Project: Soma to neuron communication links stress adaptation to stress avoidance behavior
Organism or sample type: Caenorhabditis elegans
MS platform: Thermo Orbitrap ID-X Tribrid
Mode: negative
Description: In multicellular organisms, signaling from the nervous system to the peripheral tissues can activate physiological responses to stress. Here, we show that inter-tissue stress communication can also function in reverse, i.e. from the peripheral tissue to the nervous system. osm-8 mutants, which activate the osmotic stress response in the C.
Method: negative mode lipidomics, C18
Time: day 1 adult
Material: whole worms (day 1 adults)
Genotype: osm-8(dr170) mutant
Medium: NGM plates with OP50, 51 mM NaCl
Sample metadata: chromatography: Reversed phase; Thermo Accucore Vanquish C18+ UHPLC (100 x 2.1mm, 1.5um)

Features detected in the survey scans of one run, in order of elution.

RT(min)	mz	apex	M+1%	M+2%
4.54	483.4048	3.8e4	-	-
4.56	293.0700	1.5e5	-	-
4.56	814.4730	5.0e4	-	-
4.56	409.3320	3.8e4	-	-
4.56	443.3010	3.6e4	-	-
4.59	424.3873	1.3e5	-	-
4.59	431.2387	8.2e4	-	-
4.59	255.2234	6.5e4	-	-
4.59	551.3070	5.0e4	-	-
4.59	547.2390	3.8e4	-	-
4.61	876.5600	8.6e4	-	-
4.61	501.3066	6.8e4	-	-
4.61	525.2193	6.5e4	-	-
4.61	499.3636	5.5e4	-	-
4.61	314.0097	5.2e4	-	-
4.61	376.1691	5.1e4	-	-
4.61	507.2808	4.9e4	-	-
4.61	474.2424	4.7e4	-	-
4.61	435.1868	4.2e4	-	-
4.61	913.5632	3.8e4	-	-
4.61	302.1324	3.7e4	-	-
4.64	643.1555	1.1e5	62	42
4.64	314.0774	7.5e4	-	-
4.64	299.0263	5.4e4	-	-
4.64	916.5323	5.1e4	-	-
4.64	789.4704	4.7e4	-	-
4.64	929.5577	4.6e4	-	-
4.64	832.5338	4.2e4	-	-
4.66	577.2327	2.1e5	39	-
4.66	297.0469	1.1e5	-	-
4.66	305.0229	6.8e4	-	-
4.66	575.0930	5.6e4	-	-
4.66	273.1706	4.1e4	-	-
4.66	589.3227	3.7e4	-	-
4.69	910.5437	7.3e4	-	-
4.69	416.3377	6.8e4	-	-
4.69	860.5645	6.3e4	-	-
4.69	390.1847	5.0e4	-	-
4.69	498.4241	3.6e4	-	-
4.72	471.3324	4.9e4	-	-
4.74	383.3164	3.8e4	-	-
4.77	435.1511	1.7e5	-	-
4.77	742.4431	1.1e5	-	-
4.77	524.2766	6.3e4	-	-
4.77	304.2361	4.8e4	-	-
4.79	454.3980	4.8e4	-	-
4.79	510.2189	4.2e4	-	-
4.82	856.5328	1.1e5	-	-
4.82	451.2183	9.3e4	-	-
4.82	438.1977	7.1e4	-	-
4.84	255.2220	2.2e5	-	-
4.84	432.1925	1.9e5	-	-
4.84	259.0821	1.8e5	-	-
4.84	341.1965	1.6e5	-	-
4.84	321.1552	1.6e5	-	-
4.84	461.2024	1.6e5	-	-
4.84	421.2076	1.5e5	-	-
4.84	503.2136	1.3e5	-	-
4.84	417.2488	1.3e5	-	-
4.84	461.2753	1.2e5	-	-
4.84	858.5485	9.8e4	-	-
4.84	498.2187	7.8e4	-	-
4.84	577.2863	7.4e4	-	-
4.84	436.1817	7.0e4	-	-
4.84	416.2367	6.9e4	-	-
4.84	470.1876	6.4e4	-	-
4.84	403.2698	6.3e4	-	-
4.84	258.1061	6.2e4	-	-
4.84	545.2963	6.1e4	-	-
4.84	603.3017	6.0e4	-	-
4.84	409.2075	5.5e4	-	-
4.84	408.1507	5.1e4	-	-
4.84	441.2490	5.1e4	-	-
4.84	539.2710	5.0e4	-	-
4.87	401.2176	2.5e5	-	-
4.87	407.1918	2.2e5	-	-
4.87	430.1131	2.1e5	-	-
4.87	435.3143	2.0e5	-	-
4.87	361.1500	1.8e5	-	-
4.87	445.2075	1.6e5	-	-
4.87	419.1918	1.6e5	-	-
4.87	535.2757	1.6e5	-	-
4.87	521.2599	1.3e5	-	-
4.87	343.2487	1.3e5	-	-
4.87	581.1911	1.3e5	-	-
4.87	399.1658	1.3e5	-	-
4.87	453.2336	1.3e5	-	-
4.87	471.2595	1.2e5	-	-
4.87	327.2175	1.2e5	-	-
4.87	347.1344	1.0e5	-	-
4.87	535.3118	9.8e4	-	-
4.87	896.5641	9.8e4	-	-
4.87	575.3068	9.5e4	-	-
4.87	359.1344	9.4e4	-	-
4.87	289.0929	9.2e4	-	-
4.87	288.9980	8.8e4	-	-
4.87	491.2860	8.6e4	-	-
4.87	390.3122	8.6e4	-	-
4.87	531.2444	8.2e4	-	-
4.87	455.2280	8.0e4	-	-
4.87	493.4258	7.8e4	-	-
4.87	454.1927	7.7e4	-	-
4.87	890.5752	7.7e4	-	-
4.87	397.2439	7.5e4	-	-
4.87	418.2160	7.0e4	-	-
4.87	774.4914	7.0e4	-	-
4.87	595.4939	7.0e4	-	-
4.87	346.2595	6.7e4	-	-
4.87	515.2493	6.4e4	-	-
4.87	367.2486	6.2e4	-	-
4.87	529.2653	6.1e4	-	-
4.87	371.1342	6.0e4	-	-
4.87	515.3221	5.2e4	-	-
4.89	435.2232	2.1e5	-	-
4.89	431.1116	2.0e5	-	-
4.89	533.4548	2.0e5	-	-
4.89	453.3945	2.0e5	-	-
4.89	343.1394	1.9e5	-	-
4.89	477.2701	1.8e5	-	-
4.89	484.2129	1.8e5	-	-
4.89	413.2211	1.7e5	-	-
4.89	287.1499	1.7e5	-	-
4.89	501.2420	1.6e5	-	-
4.89	291.1449	1.6e5	-	-
4.89	413.1811	1.4e5	-	-
4.89	271.0824	1.4e5	-	-
4.89	385.1863	1.4e5	-	-
4.89	395.1918	1.3e5	-	-
4.89	261.1341	1.3e5	-	-
4.89	315.1084	1.2e5	-	-
4.89	311.1863	1.1e5	-	-
4.89	493.2285	1.1e5	-	-
4.89	297.2069	1.1e5	-	-
4.89	443.2646	1.1e5	-	-
4.89	316.1482	1.1e5	-	-
4.89	481.2288	1.0e5	-	-
4.89	301.0929	1.0e5	-	-
4.89	447.2597	9.9e4	-	-
4.89	256.1998	9.7e4	-	-
4.89	385.2956	9.4e4	-	-
4.89	473.2745	9.2e4	-	-
4.89	571.3844	9.2e4	-	-
4.89	509.2600	9.1e4	-	-
4.89	451.2547	9.0e4	-	-
4.89	257.0664	8.9e4	-	-
4.89	353.1600	8.6e4	-	-
4.89	431.2647	8.3e4	-	-
4.89	561.2914	8.2e4	-	-
4.89	297.0976	7.9e4	-	-
4.89	335.1709	7.9e4	-	-
4.89	519.3171	7.6e4	-	-
4.89	812.5070	7.5e4	-	-
4.89	392.2003	7.0e4	-	-
4.89	499.3271	6.8e4	-	-
4.89	311.1133	6.8e4	-	-
4.89	340.2934	6.7e4	-	-
4.89	473.2021	6.5e4	-	-
4.89	300.1533	6.4e4	-	-
4.89	416.0213	6.3e4	-	-
4.89	591.3020	6.1e4	-	-
4.89	358.1949	5.9e4	-	-
4.89	462.2425	5.9e4	-	-
4.89	547.3121	5.8e4	-	-
4.89	485.2388	5.8e4	-	-
4.89	559.2756	5.7e4	-	-
4.89	485.2751	5.6e4	-	-
4.89	253.1808	5.6e4	-	-
4.89	292.1918	5.5e4	-	-
4.89	455.2647	5.5e4	-	-
4.89	756.4804	5.4e4	-	-
4.89	772.5124	5.4e4	-	-
4.89	290.1323	5.2e4	-	-
4.89	433.1713	5.1e4	-	-
4.89	469.2440	4.6e4	-	-
4.92	577.2328	2.3e5	52	-
4.92	261.0979	1.3e5	-	-
4.92	537.4886	1.1e5	-	-
4.92	448.2268	5.8e4	-	-
4.92	429.2854	5.2e4	-	-
4.94	810.4920	8.4e4	-	-
4.94	353.1965	4.4e4	-	-
4.94	420.2316	3.8e4	-	-
4.97	288.2923	1.9e5	-	-
4.97	445.2543	1.7e5	-	-
4.97	461.3299	1.1e5	-	-
4.97	920.5644	6.2e4	-	-
4.97	515.2857	5.5e4	-	-
4.97	399.3110	5.3e4	-	-
4.97	432.2317	5.2e4	-	-
4.97	427.2697	4.2e4	-	-
4.97	415.3062	3.8e4	-	-
4.97	897.5683	3.7e4	-	-
4.99	387.2748	5.7e4	-	-
4.99	483.3322	4.6e4	-	-
4.99	523.4726	4.1e4	-	-
4.99	762.4918	3.7e4	-	-
4.99	466.1927	3.6e4	-	-
5.02	478.3299	2.2e5	-	-
5.02	874.5799	6.3e4	-	-
5.02	575.3437	4.8e4	-	-
